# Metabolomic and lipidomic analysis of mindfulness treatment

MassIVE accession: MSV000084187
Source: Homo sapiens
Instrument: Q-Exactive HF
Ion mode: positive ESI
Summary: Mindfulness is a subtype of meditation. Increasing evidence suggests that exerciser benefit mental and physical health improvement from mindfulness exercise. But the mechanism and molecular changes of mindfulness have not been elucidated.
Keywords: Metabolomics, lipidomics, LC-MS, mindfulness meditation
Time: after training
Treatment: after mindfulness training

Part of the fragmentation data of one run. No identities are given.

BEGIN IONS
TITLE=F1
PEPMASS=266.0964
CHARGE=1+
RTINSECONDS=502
125.021 57
128.953 26
131.165 1
147.002 3
182.172 1
184.094 100
END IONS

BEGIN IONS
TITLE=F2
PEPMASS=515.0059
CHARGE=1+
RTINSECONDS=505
104.993 94
128.953 10
186.995 58
207.869 8
213.898 1
268.998 100
299.100 1
307.047 1
315.393 1
351.000 3
433.002 6
END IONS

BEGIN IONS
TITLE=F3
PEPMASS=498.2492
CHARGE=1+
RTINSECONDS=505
125.021 34
128.953 75
129.956 8
176.040 51
184.094 100
208.059 27
250.949 7
278.067 6
337.144 43
END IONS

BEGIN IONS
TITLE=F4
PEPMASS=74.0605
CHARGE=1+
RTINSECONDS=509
56.050 99
57.034 23
69.534 3
74.061 100
END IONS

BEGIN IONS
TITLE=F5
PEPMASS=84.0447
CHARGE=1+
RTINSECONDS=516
56.050 19
57.053 4
75.932 2
84.045 100
END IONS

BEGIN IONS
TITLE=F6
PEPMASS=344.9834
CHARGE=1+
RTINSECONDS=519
104.993 100
128.953 14
180.979 5
201.912 3
207.887 15
262.981 97
344.983 7
END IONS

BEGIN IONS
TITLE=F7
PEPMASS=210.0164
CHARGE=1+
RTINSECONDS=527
77.969 2
99.962 2
117.988 17
146.019 100
151.123 4
173.083 2
177.950 2
210.017 19
END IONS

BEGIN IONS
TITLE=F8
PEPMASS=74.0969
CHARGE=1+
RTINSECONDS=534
51.011 1
56.050 14
56.899 1
57.034 4
57.045 1
74.097 100
END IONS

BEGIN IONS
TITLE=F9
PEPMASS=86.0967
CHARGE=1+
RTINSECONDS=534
55.798 3
69.070 12
86.097 100
END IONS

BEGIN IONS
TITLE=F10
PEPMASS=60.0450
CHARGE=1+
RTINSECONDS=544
60.045 100
60.081 15
END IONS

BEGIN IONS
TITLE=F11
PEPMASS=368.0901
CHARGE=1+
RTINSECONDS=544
191.040 14
200.040 100
368.092 15
END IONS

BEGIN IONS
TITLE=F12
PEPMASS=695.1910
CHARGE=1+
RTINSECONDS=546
173.030 1
191.040 100
200.040 3
207.902 4
213.022 3
359.090 27
381.071 8
527.141 36
549.123 5
695.196 5
END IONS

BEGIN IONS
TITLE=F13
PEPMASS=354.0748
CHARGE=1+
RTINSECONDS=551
52.922 3
132.987 19
177.024 8
200.040 100
207.777 5
207.796 8
244.079 8
354.076 45
END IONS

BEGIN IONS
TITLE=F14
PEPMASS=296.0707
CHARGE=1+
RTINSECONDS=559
62.982 6
132.039 6
134.019 12
176.029 100
296.072 15
END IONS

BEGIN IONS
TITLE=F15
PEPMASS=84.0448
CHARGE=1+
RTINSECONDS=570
51.706 1
56.050 30
84.045 100
END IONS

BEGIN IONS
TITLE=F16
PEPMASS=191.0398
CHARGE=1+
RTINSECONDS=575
173.029 17
191.040 100
END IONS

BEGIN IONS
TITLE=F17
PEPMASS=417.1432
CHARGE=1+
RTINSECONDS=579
87.977 2
138.043 1
159.050 10
177.061 25
203.041 7
207.164 4
207.188 2
220.067 100
374.137 2
417.143 9
END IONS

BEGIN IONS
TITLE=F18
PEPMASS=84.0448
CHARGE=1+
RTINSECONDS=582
50.183 1
50.671 1
51.318 1
56.050 25
84.045 100
END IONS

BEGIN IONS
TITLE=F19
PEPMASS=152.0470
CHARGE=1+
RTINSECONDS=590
58.066 34
59.074 24
134.059 2
152.047 100
END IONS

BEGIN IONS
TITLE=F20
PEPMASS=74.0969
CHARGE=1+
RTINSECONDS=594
56.050 10
57.034 2
57.045 2
57.053 1
74.097 100
END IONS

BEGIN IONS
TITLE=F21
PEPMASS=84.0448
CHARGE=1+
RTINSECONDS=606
53.927 1
56.050 29
84.045 100
END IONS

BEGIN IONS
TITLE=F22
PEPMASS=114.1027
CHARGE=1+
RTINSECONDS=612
71.061 100
72.045 4
79.055 5
86.071 4
91.058 14
114.102 32
END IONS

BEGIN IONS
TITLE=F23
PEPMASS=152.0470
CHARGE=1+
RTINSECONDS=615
58.066 31
59.074 29
124.077 2
152.047 100
END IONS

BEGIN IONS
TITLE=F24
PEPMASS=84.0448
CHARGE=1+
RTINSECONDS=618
56.050 28
58.467 1
84.045 100
END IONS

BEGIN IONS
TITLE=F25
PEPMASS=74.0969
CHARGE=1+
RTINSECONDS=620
56.050 11
57.034 4
57.045 2
74.097 100
END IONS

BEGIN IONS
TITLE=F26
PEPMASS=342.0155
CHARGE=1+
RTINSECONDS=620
120.003 5
131.020 2
148.964 4
165.991 4
174.013 20
176.016 2
189.024 25
197.964 2
219.230 2
220.996 26
223.012 22
243.129 2
252.968 15
254.985 5
259.230 2
342.016 100
END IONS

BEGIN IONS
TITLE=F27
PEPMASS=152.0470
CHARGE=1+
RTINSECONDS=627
58.066 33
59.074 28
124.075 1
152.047 100
END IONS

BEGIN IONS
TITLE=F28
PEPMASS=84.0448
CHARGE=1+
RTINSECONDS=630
56.050 22
56.538 2
75.379 1
84.045 100
END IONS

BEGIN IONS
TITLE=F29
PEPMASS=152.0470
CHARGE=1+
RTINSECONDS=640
58.066 12
59.074 11
74.024 100
78.967 2
152.047 36
END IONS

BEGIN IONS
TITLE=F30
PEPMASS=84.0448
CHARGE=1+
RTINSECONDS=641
56.050 28
84.045 100
END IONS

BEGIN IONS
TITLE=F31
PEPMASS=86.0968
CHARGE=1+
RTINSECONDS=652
69.034 2
69.070 11
86.097 100
END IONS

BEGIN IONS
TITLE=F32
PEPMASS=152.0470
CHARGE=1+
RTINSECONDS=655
58.066 36
59.074 27
74.024 61
134.059 2
152.047 100
END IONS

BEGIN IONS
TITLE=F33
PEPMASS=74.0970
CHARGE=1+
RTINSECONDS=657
56.050 12
57.034 3
57.045 1
58.925 1
74.097 100
END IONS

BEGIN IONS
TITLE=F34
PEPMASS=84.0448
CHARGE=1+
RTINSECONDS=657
55.927 1
56.050 24
84.045 100
END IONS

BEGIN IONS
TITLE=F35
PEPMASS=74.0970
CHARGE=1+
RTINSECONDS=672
56.050 10
57.034 3
57.045 1
57.053 1
74.097 100
END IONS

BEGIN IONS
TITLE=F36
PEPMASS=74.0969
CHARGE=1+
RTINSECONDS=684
56.050 12
57.034 2
57.046 1
57.054 1
74.097 100
END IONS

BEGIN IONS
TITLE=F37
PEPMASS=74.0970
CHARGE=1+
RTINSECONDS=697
56.050 13
57.034 3
57.045 1
61.082 1
74.097 100
END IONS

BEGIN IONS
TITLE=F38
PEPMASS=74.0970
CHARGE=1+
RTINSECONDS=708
56.050 13
57.034 2
57.045 2
57.054 1
74.097 100
END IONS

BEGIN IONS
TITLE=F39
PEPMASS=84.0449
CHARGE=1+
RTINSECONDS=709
56.050 23
73.506 2
84.045 100
END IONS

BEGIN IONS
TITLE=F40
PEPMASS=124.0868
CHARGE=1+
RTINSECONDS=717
83.061 12
94.981 2
101.009 15
107.061 3
119.019 74
124.087 100
END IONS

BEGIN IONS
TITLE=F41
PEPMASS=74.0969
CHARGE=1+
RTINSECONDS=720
56.050 19
57.034 5
57.045 2
57.053 1
74.097 100
END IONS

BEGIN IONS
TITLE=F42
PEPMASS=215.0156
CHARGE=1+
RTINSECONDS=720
74.097 22
137.071 6
215.016 100
END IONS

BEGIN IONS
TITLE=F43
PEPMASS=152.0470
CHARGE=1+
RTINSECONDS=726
58.066 34
59.074 29
152.047 100
END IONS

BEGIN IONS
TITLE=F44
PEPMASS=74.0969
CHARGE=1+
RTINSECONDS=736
56.050 11
57.034 2
57.045 1
57.054 1
74.097 100
END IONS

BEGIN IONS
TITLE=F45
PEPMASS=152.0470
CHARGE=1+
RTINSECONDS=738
52.082 1
58.066 40
59.074 31
124.086 1
134.060 1
152.047 100
END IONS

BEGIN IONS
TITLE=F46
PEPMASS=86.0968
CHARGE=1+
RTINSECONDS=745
69.034 2
69.070 11
86.097 100
END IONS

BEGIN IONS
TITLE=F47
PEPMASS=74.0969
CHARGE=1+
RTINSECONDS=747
56.050 15
57.034 4
57.046 1
57.053 1
74.097 100
END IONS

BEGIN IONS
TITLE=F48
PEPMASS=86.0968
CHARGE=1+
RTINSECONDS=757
66.150 2
69.070 11
71.169 3
86.097 100
END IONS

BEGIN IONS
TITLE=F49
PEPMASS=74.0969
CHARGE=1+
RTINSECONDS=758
56.050 17
57.034 5
57.045 1
57.053 1
74.097 100
END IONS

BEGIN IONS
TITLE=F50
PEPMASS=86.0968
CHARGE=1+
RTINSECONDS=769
58.066 2
69.034 2
69.071 10
86.097 100
END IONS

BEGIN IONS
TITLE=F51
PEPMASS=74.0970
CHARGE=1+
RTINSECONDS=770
56.050 20
57.034 5
57.046 2
57.053 2
64.998 1
74.097 100
END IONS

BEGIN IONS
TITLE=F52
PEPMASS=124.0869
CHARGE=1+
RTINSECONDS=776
83.061 12
101.008 16
102.948 2
112.040 2
119.019 69
124.087 100
END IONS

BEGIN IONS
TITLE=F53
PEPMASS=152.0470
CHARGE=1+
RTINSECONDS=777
58.066 36
59.074 30
79.101 1
124.074 1
152.047 100
END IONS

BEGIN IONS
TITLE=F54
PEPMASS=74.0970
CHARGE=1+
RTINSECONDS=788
56.050 14
57.034 3
57.045 1
57.998 1
74.097 100
END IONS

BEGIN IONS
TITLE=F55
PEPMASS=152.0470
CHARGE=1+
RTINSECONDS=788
58.066 30
59.074 30
135.066 1
152.047 100
END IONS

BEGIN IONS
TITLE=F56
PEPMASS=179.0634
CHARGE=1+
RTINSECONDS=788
120.081 3
138.993 13
164.040 8
179.064 100
END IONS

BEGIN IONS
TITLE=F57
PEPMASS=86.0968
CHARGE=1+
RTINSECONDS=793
61.153 2
68.869 2
69.070 11
86.097 100
END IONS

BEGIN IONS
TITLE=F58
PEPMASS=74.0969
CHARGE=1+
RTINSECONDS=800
56.050 20
57.034 4
57.045 2
57.054 1
74.097 100
END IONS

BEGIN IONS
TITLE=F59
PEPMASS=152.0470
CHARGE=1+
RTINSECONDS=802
54.905 1
58.066 34
59.074 32
152.047 100
END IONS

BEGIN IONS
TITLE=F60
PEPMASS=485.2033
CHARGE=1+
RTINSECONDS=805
177.061 100
331.133 17
485.204 23
END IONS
